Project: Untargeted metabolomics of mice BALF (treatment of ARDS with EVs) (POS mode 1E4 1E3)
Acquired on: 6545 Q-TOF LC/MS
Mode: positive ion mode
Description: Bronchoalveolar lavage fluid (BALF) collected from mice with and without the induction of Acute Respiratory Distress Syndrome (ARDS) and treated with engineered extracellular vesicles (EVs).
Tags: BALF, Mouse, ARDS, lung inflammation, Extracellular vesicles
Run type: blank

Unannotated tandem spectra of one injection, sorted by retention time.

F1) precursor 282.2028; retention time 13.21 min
204.9144/0.071;218.9257/0.042;231.9114/0.090;232.9663/0.074;236.9059/0.053;247.1014/0.093;250.1765/1.000;264.1236/0.099;264.1909/0.072;282.2025/0.299

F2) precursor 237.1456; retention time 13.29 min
57.0691/1.000;88.9509/0.349;136.9999/0.481;163.0366/0.518;170.9315/0.464;186.9706/0.341;190.9344/0.347;192.9363/0.542;218.9359/0.672;237.1478/0.584

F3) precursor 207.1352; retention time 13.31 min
59.0322/0.374;84.9588/0.473;91.0537/0.313;100.9887/0.478;146.9321/0.264;156.9746/1.000;156.9997/0.441;170.9354/0.321;188.9295/0.304;188.9451/0.262

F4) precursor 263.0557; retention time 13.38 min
74.0585/0.183;84.9597/1.000;95.0111/0.126;111.0801/0.116;122.0820/0.092;124.9873/0.197;156.8895/0.865;198.9383/0.484;215.2135/0.094;260.0425/0.081

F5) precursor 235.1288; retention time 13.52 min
57.0665/0.480;79.0139/0.545;83.0832/0.321;84.9601/0.889;88.9493/0.376;135.1173/0.355;136.0819/0.307;163.1446/0.307;221.1336/0.352;235.1279/1.000

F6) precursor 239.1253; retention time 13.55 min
129.1236/0.073;162.8771/0.027;163.0701/0.076;182.9892/0.060;190.9327/0.040;206.9692/0.034;220.9575/0.098;221.0784/0.030;221.1484/0.018;239.1248/1.000

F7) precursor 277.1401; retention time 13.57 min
57.0680/0.178;107.0853/0.267;123.0786/0.220;144.9595/0.367;158.8885/0.171;173.0773/0.186;226.9070/0.174;230.8770/0.165;231.9592/0.166;277.1393/1.000

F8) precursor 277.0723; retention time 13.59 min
109.0966/0.439;140.9978/0.462;187.0415/0.579;219.0857/0.422;226.9053/1.000;226.9527/0.664;233.1495/0.579;244.8945/0.416;244.9700/0.490;259.1678/0.677

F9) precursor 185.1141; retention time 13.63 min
69.0670/0.363;83.0838/1.000;84.9594/0.712;122.9670/0.335;127.0033/0.294;135.0190/0.933;153.0290/0.387;156.9657/0.259;166.9919/0.373;185.1151/0.259

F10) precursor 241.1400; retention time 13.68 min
83.0873/0.717;107.0920/0.632;125.0949/0.506;133.0982/0.989;147.9270/0.610;205.1196/0.563;207.0271/0.559;209.0854/0.447;223.1644/1.000;241.1379/0.842

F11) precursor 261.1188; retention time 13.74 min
55.0528/0.738;84.9596/1.000;185.0404/0.679;198.9333/0.829;219.9188/0.634;228.9346/0.699;229.0317/0.612;243.0221/0.781;243.0962/0.697;259.0303/0.760

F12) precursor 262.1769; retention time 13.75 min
71.0833/0.106;84.9603/0.202;122.0811/0.092;156.8854/0.118;163.1435/0.121;173.0427/0.197;213.0218/0.090;213.9626/0.175;230.9541/0.095;262.1795/1.000

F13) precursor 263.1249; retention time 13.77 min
84.9595/0.421;124.9904/0.382;126.0222/0.163;144.9792/0.221;156.8882/0.142;192.9240/0.211;198.9370/1.000;212.9087/0.207;212.9440/0.172;230.8902/0.479

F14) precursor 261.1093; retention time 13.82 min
84.9597/0.381;127.1105/0.464;166.9436/0.298;183.0054/0.290;202.9457/0.472;203.9217/0.408;235.0981/0.347;242.9371/0.345;243.0120/0.289;261.1076/1.000

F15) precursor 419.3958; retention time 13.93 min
84.9565/0.193;99.0806/0.113;113.0596/0.131;177.1237/0.103;191.0056/0.174;267.0596/0.110;340.9866/0.125;351.1276/0.161;373.1599/0.120;419.3956/1.000

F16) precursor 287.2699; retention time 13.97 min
151.1437/0.073;241.8867/0.114;251.1601/0.046;251.2019/0.073;255.0099/0.069;255.0648/0.043;255.1329/0.057;269.1791/0.063;269.2097/0.064;287.2662/1.000

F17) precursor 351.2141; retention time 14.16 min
72.0791/0.114;90.9776/0.142;149.0582/0.098;275.0855/0.105;289.2092/0.110;302.9119/0.078;314.9486/0.081;319.1841/0.125;333.1976/0.277;351.2113/1.000

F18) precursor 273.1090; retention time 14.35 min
56.9655/0.030;160.9713/0.097;197.0062/0.032;216.8850/0.033;222.8907/0.029;240.9396/0.042;241.0280/0.028;255.0486/0.023;257.1242/0.028;273.1076/1.000

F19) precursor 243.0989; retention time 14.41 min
95.0852/0.635;98.9747/0.596;136.9510/0.716;166.9385/0.474;170.9409/0.297;192.9380/1.000;195.0091/0.328;206.9295/0.359;210.9053/0.342;226.0803/0.449

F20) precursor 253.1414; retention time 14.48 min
84.9587/1.000;137.0990/0.798;151.1449/0.488;174.9492/0.447;188.9128/0.907;189.1240/0.762;190.9391/0.456;202.9553/0.906;216.9377/0.949;234.9473/0.711

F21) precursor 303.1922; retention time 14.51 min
158.9933/0.025;159.0634/0.035;257.2262/0.025;258.2037/0.033;270.9108/0.042;271.1386/0.049;285.1374/0.030;285.2040/0.034;286.2072/0.106;303.1921/1.000

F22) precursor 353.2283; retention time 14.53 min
212.9199/0.055;284.8759/0.025;305.0132/0.065;307.0105/0.029;307.0900/0.029;317.2020/0.050;321.1864/0.034;335.2049/0.033;336.2003/0.040;353.2292/1.000

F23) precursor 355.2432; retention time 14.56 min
59.0458/0.037;107.0672/0.059;111.0769/0.049;111.9766/0.063;149.1211/0.039;240.0203/0.039;279.1346/0.043;306.0131/0.035;323.2202/0.102;355.2441/1.000

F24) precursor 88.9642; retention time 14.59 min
56.9402/0.353;65.9769/0.497;70.9815/0.148;72.9351/0.096;86.9517/1.000

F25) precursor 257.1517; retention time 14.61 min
81.0692/0.600;91.0517/0.578;95.0818/0.731;127.0384/0.616;135.0794/1.000;139.1112/0.618;175.9625/0.770;183.1676/0.503;184.9567/0.620;238.9829/0.530

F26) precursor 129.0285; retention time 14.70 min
84.9594/0.028;97.0030/0.450;98.9836/0.057;100.9337/0.105;100.9568/0.062;109.0235/0.245;111.1144/0.054;129.0282/1.000

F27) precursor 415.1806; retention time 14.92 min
130.1575/0.275;204.1340/0.076;214.2522/0.097;288.9260/0.069;303.1382/0.059;333.9509/0.079;351.1292/0.975;369.3826/1.000;370.3855/0.775;383.1937/0.060

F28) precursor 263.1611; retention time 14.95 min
58.0655/0.547;74.0401/0.370;84.9577/0.948;161.0104/0.488;185.0427/0.353;198.9399/0.694;207.9362/0.532;215.2197/0.434;215.9402/1.000;263.1599/0.430

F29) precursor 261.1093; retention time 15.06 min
81.0684/0.549;115.0512/0.657;147.0827/0.841;168.0410/0.905;180.1805/0.861;183.0141/1.000;186.9792/0.389;197.0852/0.674;202.8961/0.461;233.1515/0.651

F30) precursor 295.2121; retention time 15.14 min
87.0624/0.093;136.0610/0.082;204.1114/0.250;221.1175/0.134;249.1801/0.108;263.1613/0.113;277.2174/0.114;278.1841/0.071;279.1815/0.087;295.2137/1.000

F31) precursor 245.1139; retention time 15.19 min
101.0404/0.200;114.1004/0.464;152.9904/0.500;156.9762/0.713;177.0871/0.369;183.0129/0.257;197.0237/0.502;199.0078/0.380;207.0190/0.242;245.1122/1.000

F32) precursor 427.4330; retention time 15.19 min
60.0785/0.018;173.1146/0.019;339.3435/0.192;368.3789/0.024;395.1830/0.019;395.4070/0.094;411.1508/0.048;411.2025/0.029;416.8327/0.032;427.4318/1.000

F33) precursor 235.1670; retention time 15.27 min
57.0692/0.107;84.9595/0.024;87.9839/0.020;126.0945/0.031;156.0964/0.013;161.0974/0.098;177.0911/0.013;179.1068/0.179;223.1586/0.013;235.1676/1.000

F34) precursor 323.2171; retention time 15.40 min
67.0523/0.046;95.0850/0.048;109.0993/0.077;144.9297/0.040;212.9513/0.046;215.1815/0.054;291.1922/1.000;305.1685/0.061;306.1382/0.040;323.2133/0.116

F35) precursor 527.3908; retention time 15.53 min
58.0655/0.564;133.0971/1.000;134.0858/0.320;219.1317/0.483;393.3001/0.362;401.0899/0.374;440.2765/0.376;463.0909/0.512;495.3721/0.589;527.3918/0.878

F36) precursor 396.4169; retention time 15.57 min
151.1104/0.032;332.1483/0.029;363.9130/0.039;364.1378/0.032;364.9809/0.070;365.1721/0.058;378.3930/0.036;379.2070/0.033;380.1586/0.047;396.4185/1.000

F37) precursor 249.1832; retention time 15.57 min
57.0695/0.234;72.0857/0.158;84.9577/0.239;151.0737/0.160;161.0924/0.201;186.8989/0.158;193.1228/0.225;198.9398/0.120;221.1282/0.175;249.1818/1.000

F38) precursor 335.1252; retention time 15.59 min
65.0379/0.198;87.9817/0.136;123.0779/0.121;202.9148/0.103;243.2524/0.102;266.9168/0.254;303.1441/0.165;303.9406/0.102;317.0869/0.104;335.1211/1.000

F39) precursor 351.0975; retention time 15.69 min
71.0831/0.608;81.0665/0.747;161.1357/0.628;299.1924/0.441;305.2534/0.704;307.1978/0.768;318.9363/0.664;333.1986/0.566;333.2218/0.582;334.2025/1.000

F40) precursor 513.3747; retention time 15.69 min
239.1085/0.733;279.2364/0.420;348.7231/0.838;362.1809/0.589;377.0200/0.692;449.1238/0.591;469.2278/0.439;481.0818/0.828;481.2663/0.558;513.3724/1.000

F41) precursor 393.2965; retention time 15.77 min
57.0691/0.103;80.0480/0.244;231.1406/0.104;251.1827/0.097;281.1696/0.150;316.9589/0.171;329.9027/0.119;346.9681/0.094;363.0013/0.116;393.2963/1.000

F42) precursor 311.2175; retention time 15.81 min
57.0672/0.023;80.9464/0.019;98.9832/0.026;177.1626/0.039;246.9602/0.017;278.9500/0.021;279.1882/0.029;279.2264/0.021;295.1986/0.031;311.2182/1.000

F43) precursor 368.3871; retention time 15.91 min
277.2107/0.027;319.0318/0.080;320.0338/0.037;336.1552/0.012;336.8895/0.010;350.9337/0.010;351.0542/0.008;352.2717/0.023;366.8668/0.009;368.3864/1.000

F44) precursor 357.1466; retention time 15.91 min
77.0062/0.129;172.1119/0.096;179.0713/0.092;273.1027/0.079;286.2587/0.094;286.8747/0.105;293.2304/0.148;321.1953/0.137;325.1693/0.177;357.1462/1.000

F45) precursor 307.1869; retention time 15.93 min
173.1136/0.036;249.9681/0.042;257.1101/0.028;259.0663/0.026;274.9406/0.064;274.9654/0.039;289.1632/0.036;290.2765/0.030;291.6927/0.022;307.1865/1.000

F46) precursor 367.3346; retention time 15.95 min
81.0698/0.030;99.0192/0.019;161.1346/0.019;255.2077/0.039;319.0330/0.178;321.2146/0.032;335.1609/0.034;335.1973/0.019;357.7216/0.024;367.3353/1.000

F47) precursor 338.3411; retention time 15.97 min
138.0622/0.034;203.1090/0.036;303.1505/0.030;305.8750/0.038;305.9518/0.039;307.1193/0.036;321.2613/0.045;322.9644/0.047;330.1935/0.065;338.3403/1.000

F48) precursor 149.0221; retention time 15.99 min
84.9594/0.326;116.9856/1.000;149.0227/0.186

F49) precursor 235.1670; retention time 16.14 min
55.0540/0.681;69.0678/0.396;95.0477/0.437;95.0832/0.484;132.0539/0.544;145.8983/0.702;173.1317/0.382;179.1056/0.431;193.0419/0.355;235.1695/1.000

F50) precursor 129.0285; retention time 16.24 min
56.9417/0.013;68.9785/0.026;83.0070/0.041;84.9561/0.026;85.0129/0.014;97.0036/0.177;100.9310/0.124;100.9532/0.021;109.0232/0.123;129.0290/1.000

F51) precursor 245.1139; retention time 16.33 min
152.1505/0.259;168.9245/0.225;180.1701/0.324;182.8990/0.141;183.0125/0.605;197.0285/0.143;199.0776/0.287;213.0237/1.000;226.9062/0.414;227.0361/0.186

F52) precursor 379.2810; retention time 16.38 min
77.0022/0.188;90.9756/0.487;107.0820/0.133;149.0191/0.144;314.8882/0.151;329.2832/0.122;333.1726/0.130;346.9671/0.372;347.2582/0.136;379.2769/1.000

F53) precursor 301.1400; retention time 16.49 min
57.0717/1.000;58.0727/0.439;95.0868/0.321;138.0544/0.230;146.0547/0.192;217.0530/0.198;227.2540/0.226;240.2366/0.203;250.8763/0.597;301.1371/0.242

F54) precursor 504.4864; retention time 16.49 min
80.0495/0.155;89.0581/0.050;108.0805/1.000;186.2231/0.055;264.2685/0.050;319.1039/0.069;375.1675/0.157;425.4448/0.586;431.2329/0.151;487.2971/0.100

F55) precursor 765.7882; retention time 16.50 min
74.0976/0.089;83.0586/0.083;133.0823/0.049;341.3525/0.969;369.3785/0.192;397.4132/0.116;398.4147/0.066;425.4453/1.000;447.2021/0.053;588.7149/0.063

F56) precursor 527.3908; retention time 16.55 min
79.0541/0.359;85.0993/0.654;102.1278/1.000;130.1539/0.380;185.1148/0.404;232.9157/0.353;258.1839/0.341;283.1743/0.505;432.9702/0.344;495.3799/0.450

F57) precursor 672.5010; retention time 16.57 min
57.0690/0.533;99.1150/0.102;113.0967/0.133;123.0833/0.155;141.0905/1.000;242.2863/0.111;371.2767/0.415;426.2920/0.105;497.3802/0.531;511.3607/0.604

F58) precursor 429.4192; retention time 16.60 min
113.0778/0.340;254.2105/0.278;299.2963/0.349;341.3465/1.000;365.2947/0.213;396.4090/0.350;397.1743/0.485;397.4084/0.434;398.4179/0.281;411.3796/0.296

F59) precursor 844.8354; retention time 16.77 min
85.0995/0.040;419.3944/1.000;420.3986/0.663;447.4256/0.674;448.4312/0.854

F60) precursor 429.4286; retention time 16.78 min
119.0679/0.443;285.2676/0.796;305.2131/0.415;359.3582/0.753;367.3338/0.898;396.3029/0.356;397.1407/0.488;397.1829/0.598;397.4052/1.000;411.3791/0.380

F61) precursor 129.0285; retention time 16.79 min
59.0495/0.060;84.9602/0.054;97.0042/0.245;100.9314/0.284;109.0242/0.064;129.0296/1.000

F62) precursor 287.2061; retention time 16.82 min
69.0704/0.073;88.9781/0.125;111.1189/0.148;115.0711/0.062;139.0792/0.087;161.1306/0.054;168.9942/0.061;223.1543/1.000;255.1021/0.126;259.1733/0.075

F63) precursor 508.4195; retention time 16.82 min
83.0597/0.128;84.0647/0.055;113.1305/0.032;119.0143/0.019;199.0939/0.033;461.7946/0.012;476.0964/0.018;485.3725/0.019;491.3850/0.014;508.4197/1.000

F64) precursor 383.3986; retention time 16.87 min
57.0678/0.650;109.0993/0.634;119.0535/1.000;135.1068/0.602;144.1237/0.439;159.1205/0.476;168.9934/0.637;175.1077/0.596;191.1415/0.470;274.2695/0.542

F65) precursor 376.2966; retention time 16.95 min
67.0536/1.000;90.9751/0.455;106.9585/0.593;124.0406/0.682;127.0034/0.497;155.0349/0.719;212.1362/0.583;267.9252/0.465;298.9706/0.716;330.2623/0.529

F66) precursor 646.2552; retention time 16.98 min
73.0245/0.083;89.0585/0.259;185.1178/0.232;250.2129/0.081;259.1350/0.101;309.2002/0.294;360.3195/0.099;390.0951/0.073;500.0842/0.102;646.2560/1.000

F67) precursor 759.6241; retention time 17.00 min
335.1252/0.111;376.2870/0.103;422.2931/1.000

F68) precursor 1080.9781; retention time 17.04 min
406.3153/1.000;407.3205/0.045;425.4474/0.157;426.4451/0.109;697.6412/0.041;743.6480/0.642;744.6548/0.072

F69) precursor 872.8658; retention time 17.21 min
71.0845/0.044;85.0990/0.049;425.4455/0.304;426.4474/0.437;446.4179/0.047;447.4255/0.961;448.4302/1.000;449.3577/0.331

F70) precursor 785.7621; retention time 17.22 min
182.1868/0.050;228.2000/0.090;360.2845/0.059;360.3212/0.312;361.3275/0.194;447.4264/1.000;448.3563/0.046;448.4275/0.991;449.4345/0.046;767.2315/0.054

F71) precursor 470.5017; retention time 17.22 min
58.0639/0.047;105.0187/0.048;130.1571/0.046;186.2202/0.121;425.4452/1.000;438.4465/0.047

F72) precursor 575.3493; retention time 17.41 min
73.0266/0.105;89.0574/0.126;199.0200/0.385;205.0979/0.090;511.3306/0.071;529.1460/0.061;529.3376/1.000;530.3421/0.123;557.3221/0.056;575.3575/0.427

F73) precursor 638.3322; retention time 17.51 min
271.2068/0.464;279.1128/0.345;311.2896/0.164;335.1761/0.282;453.1209/0.224;509.1809/1.000;526.1830/0.168;565.2451/0.809;582.2411/0.205;621.3061/0.968

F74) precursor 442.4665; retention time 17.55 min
115.0561/0.071;186.2204/0.108;299.2768/0.043;397.4136/1.000;424.4323/0.149

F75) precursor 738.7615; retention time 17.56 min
60.0792/0.056;341.3513/0.839;342.3529/0.563;397.4143/0.756;398.4153/1.000

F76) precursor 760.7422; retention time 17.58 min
117.0482/0.059;220.1674/0.060;363.3326/1.000;364.3348/0.552;392.3628/0.076;419.3954/0.556;420.3986/0.749;421.4049/0.050;664.3689/0.110;748.6948/0.048

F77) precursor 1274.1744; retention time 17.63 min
481.3653/0.253;877.7696/1.000;878.7759/0.102

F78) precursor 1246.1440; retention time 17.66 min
453.3333/0.130;481.3658/0.460;849.7389/1.000;850.7399/0.091;877.7701/0.502

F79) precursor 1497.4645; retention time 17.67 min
1100.0560/0.342;1101.0612/1.000;1101.8889/0.040;1102.0591/0.101

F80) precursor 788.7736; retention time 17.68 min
391.3651/0.808;392.3677/0.833;419.3954/0.769;420.3986/1.000

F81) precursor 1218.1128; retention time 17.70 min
453.3334/0.254;481.3673/0.141;821.7057/0.459;822.7061/0.064;849.7390/1.000;850.7470/0.112

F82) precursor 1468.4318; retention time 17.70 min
1072.0229/1.000;1073.0231/0.113;1100.0577/0.519;1101.0521/0.066

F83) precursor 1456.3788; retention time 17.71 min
691.5984/0.430;719.6276/0.169;1059.9692/0.600;1060.9750/0.084;1088.0024/1.000;1089.0061/0.147

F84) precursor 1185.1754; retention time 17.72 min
391.3633/0.317;392.3671/0.257;419.3942/1.000;420.3981/0.375;788.6205/0.056

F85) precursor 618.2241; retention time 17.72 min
57.0678/0.094;81.0692/0.100;167.1446/0.097;299.1449/0.049;317.2815/0.081;363.1754/0.051;394.8878/0.075;450.0416/0.061;595.3352/0.076;618.2200/1.000

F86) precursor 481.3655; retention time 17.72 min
283.1705/0.037;283.2003/0.006;417.2290/0.010;424.3946/0.013;449.2049/0.008;449.2468/0.052;449.3233/0.008;463.3398/0.016;479.7159/0.006;481.3634/1.000

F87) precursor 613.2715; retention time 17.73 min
85.0995/0.885;99.0624/0.885;216.9203/0.425;226.9081/0.649;230.1483/0.643;253.1444/0.432;301.1496/0.641;330.1633/0.531;339.9993/1.000;351.2193/0.397

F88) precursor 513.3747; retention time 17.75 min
84.9564/0.056;89.0567/0.136;129.0352/0.130;134.0892/0.054;283.2725/0.062;481.3648/1.000;513.3758/0.279

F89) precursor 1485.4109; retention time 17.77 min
691.5953/0.075;692.6049/0.154;719.6284/0.412;720.6290/0.388;1088.0050/0.324;1089.0051/1.000;1090.0129/0.091;1116.0437/0.208;1117.0393/0.480;1373.3237/0.091

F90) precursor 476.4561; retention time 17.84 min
57.0709/0.048;80.0490/0.387;108.0807/0.823;108.1120/0.041;186.2205/0.063;214.2483/0.047;366.1423/0.041;397.4147/1.000

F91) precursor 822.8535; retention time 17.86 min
158.1895/0.075;177.1147/0.068;370.1692/0.078;397.4134/1.000;398.4178/0.733;400.4222/0.071;419.3921/0.210;420.3963/0.085;425.4438/0.855;426.4475/0.807

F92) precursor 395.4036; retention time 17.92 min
171.1000/0.057;316.8684/0.047;339.3419/0.272;363.0487/0.051;363.1056/0.065;363.8912/0.054;363.9185/0.054;378.3228/0.056;387.1647/0.063;395.4026/1.000

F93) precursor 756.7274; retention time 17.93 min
71.0842/0.086;87.0422/0.063;165.0906/0.049;177.1118/0.049;388.3485/0.112;391.3642/1.000;392.3670/0.082;396.2476/0.048;419.3919/0.275;645.3011/0.055

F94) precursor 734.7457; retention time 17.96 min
338.3127/0.059;369.3829/0.585;391.3612/0.043;397.4110/0.147;420.3959/0.032;538.7075/0.043;614.6108/0.148;688.5258/0.033;717.4153/0.072;734.7455/1.000

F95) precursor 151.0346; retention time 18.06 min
81.0683/0.074;84.9574/0.104;86.9658/0.054;94.8981/0.037;103.0131/0.019;116.9869/0.030;118.9869/0.302;122.9475/0.040;133.0253/0.323;151.0342/1.000

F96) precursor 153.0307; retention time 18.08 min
88.9514/0.303;88.9743/0.050;93.0317/0.044;120.9779/0.785;121.0094/0.099;121.0437/0.203;143.9555/0.050;153.0303/1.000

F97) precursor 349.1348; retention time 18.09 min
88.9751/0.136;198.9897/0.177;212.9242/0.180;225.1493/0.141;242.8493/0.106;260.8545/0.179;263.8379/0.144;266.9278/0.141;269.1788/1.000;349.1334/0.438

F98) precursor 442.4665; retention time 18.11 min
101.0400/0.057;186.2145/0.047;230.9585/0.063;318.9171/0.052;346.8140/0.067;356.9483/0.107;363.3171/0.060;364.9080/0.044;365.8275/0.059;397.4134/1.000

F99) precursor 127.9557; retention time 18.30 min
67.9321/0.068;71.9658/0.068;79.0112/0.268;81.9475/0.226;96.0114/0.092;106.0344/0.363;109.9848/0.798;111.9442/0.462;118.9438/0.238;127.9573/1.000

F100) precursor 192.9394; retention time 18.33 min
142.9812/0.113;146.9793/0.127;159.9839/0.119;160.9871/0.114;161.0176/0.568;164.9022/0.146;168.9321/0.123;174.9953/0.131;176.9298/0.155;192.9379/1.000

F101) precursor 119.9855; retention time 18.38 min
55.9344/0.382;71.9264/0.435;72.9356/0.462;87.9243/0.311;87.9573/1.000;89.9387/0.794;91.9025/0.243;100.9302/0.242;101.9367/0.245;110.9527/0.120

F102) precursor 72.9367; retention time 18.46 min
55.0528/0.824;55.9349/0.386;56.9632/0.320;72.9358/1.000

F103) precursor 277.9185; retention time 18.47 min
61.0385/0.152;154.8890/0.165;169.9387/0.138;183.8943/0.193;212.9144/0.127;245.8928/0.373;245.9182/0.175;245.9727/0.202;260.0295/0.096;277.9200/1.000

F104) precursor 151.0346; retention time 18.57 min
60.9863/0.094;73.0039/0.095;73.9390/0.111;84.9579/0.113;88.9982/0.585;103.0136/1.000;119.0062/0.443;123.0523/0.103;132.9528/0.103;133.0255/0.349

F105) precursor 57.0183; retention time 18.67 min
55.0552/1.000

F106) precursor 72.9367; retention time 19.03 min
55.0541/0.505;55.9341/0.130;58.0409/0.203;72.9358/1.000

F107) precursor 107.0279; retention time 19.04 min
59.0065/0.441;75.0014/1.000;77.0027/0.067;77.0177/0.060;79.0541/0.106;88.9538/0.196;89.0157/0.151

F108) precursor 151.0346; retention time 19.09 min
56.9411/0.291;86.9543/0.300;88.9122/0.100;88.9983/0.182;103.0144/1.000;108.0794/0.145;108.9754/0.156;118.9182/0.389;119.0079/0.567;133.0223/0.201

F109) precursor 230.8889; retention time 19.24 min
165.9095/0.060;167.0322/0.083;186.8993/0.102;197.9360/0.062;198.9456/0.141;198.9842/0.073;212.9237/0.092;212.9489/0.057;212.9919/0.049;230.8896/1.000

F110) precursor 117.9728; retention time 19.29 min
71.9287/0.147;73.9376/0.100;84.9593/1.000;85.9442/0.099;85.9622/0.671;89.9387/0.322;101.0057/0.182;101.9577/0.092;102.9412/0.208;103.9675/0.126

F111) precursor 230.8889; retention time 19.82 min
84.9577/0.818;88.9507/0.152;127.9164/0.224;156.8885/1.000;180.9748/0.805;182.9358/0.202;194.9044/0.158;194.9309/0.358;198.9408/0.338;212.9443/0.503

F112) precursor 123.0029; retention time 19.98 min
64.9967/0.061;72.9363/0.026;92.9893/0.059;95.0076/0.367;95.9313/0.032;104.9589/0.074;104.9726/0.056;104.9931/0.023;113.0161/0.034;123.0029/1.000

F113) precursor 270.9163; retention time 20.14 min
58.9605/0.115;220.8578/0.032;220.9353/0.020;224.9420/0.166;236.9000/0.031;252.9052/0.180;252.9443/0.238;261.1718/0.026;270.9166/1.000

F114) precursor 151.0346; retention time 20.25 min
56.9418/0.518;73.0035/0.423;88.9660/0.912;88.9957/0.531;100.9307/0.468;103.0143/1.000;116.9321/0.302;122.9469/0.450;132.8984/0.463;133.0218/0.896

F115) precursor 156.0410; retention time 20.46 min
60.9838/0.357;70.0387/0.477;76.9967/0.365;78.9857/0.538;95.0078/0.328;100.9498/0.370;119.9635/0.500;120.0050/0.479;132.9500/0.354;137.9649/1.000

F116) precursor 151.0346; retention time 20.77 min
60.9951/0.196;86.9570/0.229;88.9094/0.192;88.9685/0.503;88.9955/0.243;100.9302/0.389;103.0139/1.000;118.9629/0.258;122.9684/0.161;133.0250/0.417

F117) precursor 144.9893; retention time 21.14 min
72.9569/0.114;83.0322/0.125;84.9588/0.153;98.9797/0.126;101.9844/0.136;116.9126/0.059;116.9574/0.075;126.9882/0.114;135.9265/0.092;144.9905/1.000

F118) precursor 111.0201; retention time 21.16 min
58.9676/0.054;60.9858/0.064;75.0020/0.063;83.0492/0.045;92.9487/0.075;93.0122/1.000;111.0209/0.490
